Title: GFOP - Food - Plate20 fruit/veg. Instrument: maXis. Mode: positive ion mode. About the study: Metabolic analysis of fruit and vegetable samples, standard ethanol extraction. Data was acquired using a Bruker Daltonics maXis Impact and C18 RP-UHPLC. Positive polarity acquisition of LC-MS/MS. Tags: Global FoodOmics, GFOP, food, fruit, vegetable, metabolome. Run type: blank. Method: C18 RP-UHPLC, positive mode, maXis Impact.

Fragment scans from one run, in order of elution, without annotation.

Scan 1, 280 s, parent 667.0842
| m/z | rel. int. |
|---|---|
| 540.0059 | 11 |
| 622.0280 | 100 |
| 623.0345 | 19 |

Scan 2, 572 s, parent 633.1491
| m/z | rel. int. |
|---|---|
| 223.0644 | 18 |
| 225.0357 | 6 |
| 225.0663 | 6 |
| 287.0066 | 6 |
| 300.0637 | 7 |
| 301.0577 | 7 |
| 355.0716 | 20 |
| 356.0714 | 9 |
| 357.0689 | 24 |
| 358.0649 | 6 |
| 361.0298 | 9 |
| 633.1496 | 100 |

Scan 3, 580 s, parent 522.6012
| m/z | rel. int. |
|---|---|
| 270.3219 | 2 |
| 271.3301 | 2 |
| 381.3337 | 2 |
| 522.5988 | 100 |

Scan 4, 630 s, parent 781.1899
| m/z | rel. int. |
|---|---|
| 148.9976 | 4 |
| 184.0741 | 100 |
| 355.0731 | 4 |
| 356.0717 | 4 |
| 357.0710 | 5 |
| 778.5413 | 4 |
| 781.1859 | 29 |

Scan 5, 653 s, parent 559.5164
| m/z | rel. int. |
|---|---|
| 559.3715 | 3 |
| 559.5165 | 100 |

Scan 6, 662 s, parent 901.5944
| m/z | rel. int. |
|---|---|
| 184.0742 | 21 |
| 649.4080 | 4 |
| 899.7307 | 4 |
| 901.5970 | 100 |

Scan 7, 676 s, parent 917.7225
| m/z | rel. int. |
|---|---|
| 321.2433 | 6 |
| 322.2445 | 2 |
| 597.4820 | 2 |
| 599.4911 | 1 |
| 619.4709 | 4 |
| 637.4730 | 4 |
| 639.4930 | 5 |
| 913.7401 | 2 |
| 914.7437 | 3 |
| 917.7193 | 100 |

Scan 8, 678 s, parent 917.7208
| m/z | rel. int. |
|---|---|
| 321.2401 | 6 |
| 597.4974 | 2 |
| 598.4906 | 1 |
| 619.4646 | 2 |
| 637.4841 | 3 |
| 639.4996 | 3 |
| 640.5087 | 1 |
| 913.7489 | 3 |
| 914.7534 | 2 |
| 915.1445 | 1 |
| 915.6963 | 2 |
| 917.7211 | 100 |

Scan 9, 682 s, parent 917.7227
| m/z | rel. int. |
|---|---|
| 319.2250 | 1 |
| 321.2410 | 6 |
| 322.2482 | 2 |
| 597.4860 | 2 |
| 598.4890 | 2 |
| 599.4941 | 1 |
| 619.4688 | 2 |
| 620.4832 | 1 |
| 637.4785 | 4 |
| 638.4880 | 2 |
| 639.4950 | 4 |
| 640.4947 | 1 |
| 913.7403 | 1 |
| 917.7207 | 100 |

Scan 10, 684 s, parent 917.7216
| m/z | rel. int. |
|---|---|
| 307.2644 | 1 |
| 319.2263 | 1 |
| 321.2404 | 8 |
| 322.2474 | 3 |
| 597.4847 | 1 |
| 598.4893 | 1 |
| 615.4981 | 1 |
| 619.4703 | 3 |
| 637.4838 | 5 |
| 638.4912 | 1 |
| 639.4957 | 3 |
| 640.4965 | 2 |
| 914.7551 | 1 |
| 917.7216 | 100 |

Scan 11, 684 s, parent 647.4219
| m/z | rel. int. |
|---|---|
| 647.4216 | 79 |
| 647.7582 | 100 |

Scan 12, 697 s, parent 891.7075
| m/z | rel. int. |
|---|---|
| 319.2252 | 12 |
| 595.4653 | 4 |
| 599.5032 | 4 |
| 613.4892 | 5 |
| 614.4776 | 3 |
| 615.4885 | 3 |
| 635.4597 | 4 |
| 891.7031 | 100 |

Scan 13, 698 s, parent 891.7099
| m/z | rel. int. |
|---|---|
| 319.2260 | 12 |
| 320.2339 | 2 |
| 595.4707 | 2 |
| 599.5089 | 2 |
| 613.4811 | 6 |
| 615.4978 | 3 |
| 635.4714 | 3 |
| 889.3817 | 2 |
| 891.7048 | 100 |

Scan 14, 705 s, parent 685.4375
| m/z | rel. int. |
|---|---|
| 670.7719 | 2 |
| 685.4368 | 100 |

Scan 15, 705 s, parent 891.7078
| m/z | rel. int. |
|---|---|
| 261.2179 | 2 |
| 319.2251 | 7 |
| 320.2322 | 3 |
| 573.4858 | 1 |
| 595.4642 | 1 |
| 596.4759 | 1 |
| 613.4811 | 3 |
| 614.4826 | 1 |
| 615.4937 | 1 |
| 616.4937 | 1 |
| 635.4390 | 1 |
| 635.4772 | 2 |
| 636.4705 | 2 |
| 891.7052 | 100 |

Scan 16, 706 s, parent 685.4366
| m/z | rel. int. |
|---|---|
| 684.4323 | 1 |
| 685.2968 | 1 |
| 685.4366 | 100 |

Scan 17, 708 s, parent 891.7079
| m/z | rel. int. |
|---|---|
| 135.1176 | 1 |
| 319.2265 | 6 |
| 320.2337 | 2 |
| 573.4908 | 1 |
| 574.4932 | 1 |
| 595.4723 | 1 |
| 597.4786 | 1 |
| 599.4925 | 1 |
| 613.4786 | 4 |
| 614.4996 | 1 |
| 615.5024 | 2 |
| 635.4672 | 5 |
| 636.4730 | 1 |
| 891.7062 | 100 |

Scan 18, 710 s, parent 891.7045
| m/z | rel. int. |
|---|---|
| 67.0558 | 1 |
| 317.2108 | 1 |
| 319.2247 | 5 |
| 320.2291 | 1 |
| 573.4805 | 1 |
| 595.4739 | 2 |
| 613.4824 | 4 |
| 614.4823 | 2 |
| 615.4926 | 1 |
| 635.4659 | 4 |
| 891.7051 | 100 |

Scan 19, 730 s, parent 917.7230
| m/z | rel. int. |
|---|---|
| 317.2119 | 2 |
| 319.2281 | 7 |
| 320.2341 | 2 |
| 621.4849 | 2 |
| 635.4626 | 4 |
| 637.4807 | 2 |
| 639.4930 | 3 |
| 640.5016 | 2 |
| 917.7188 | 100 |

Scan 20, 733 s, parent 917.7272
| m/z | rel. int. |
|---|---|
| 317.2101 | 3 |
| 319.2146 | 2 |
| 599.5197 | 2 |
| 635.4789 | 2 |
| 636.4664 | 3 |
| 637.4860 | 4 |
| 639.5013 | 3 |
| 640.5095 | 3 |
| 917.7213 | 100 |

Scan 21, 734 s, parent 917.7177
| m/z | rel. int. |
|---|---|
| 317.2130 | 3 |
| 319.2277 | 3 |
| 639.4997 | 2 |
| 917.7208 | 100 |

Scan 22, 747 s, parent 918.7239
| m/z | rel. int. |
|---|---|
| 109.1020 | 2 |
| 317.2097 | 14 |
| 318.2127 | 4 |
| 601.5281 | 3 |
| 623.5073 | 5 |
| 635.4577 | 7 |
| 636.4612 | 4 |
| 637.4871 | 8 |
| 638.4938 | 3 |
| 918.7250 | 100 |

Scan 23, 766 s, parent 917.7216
| m/z | rel. int. |
|---|---|
| 317.2094 | 11 |
| 623.4993 | 2 |
| 635.4644 | 7 |
| 636.4447 | 2 |
| 637.4771 | 3 |
| 917.7210 | 100 |

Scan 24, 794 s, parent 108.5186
| m/z | rel. int. |
|---|---|
| 57.9383 | 100 |
| 90.9486 | 20 |
| 97.0106 | 62 |
| 99.9485 | 82 |
| 100.9454 | 20 |
| 101.9494 | 65 |
| 106.0159 | 65 |
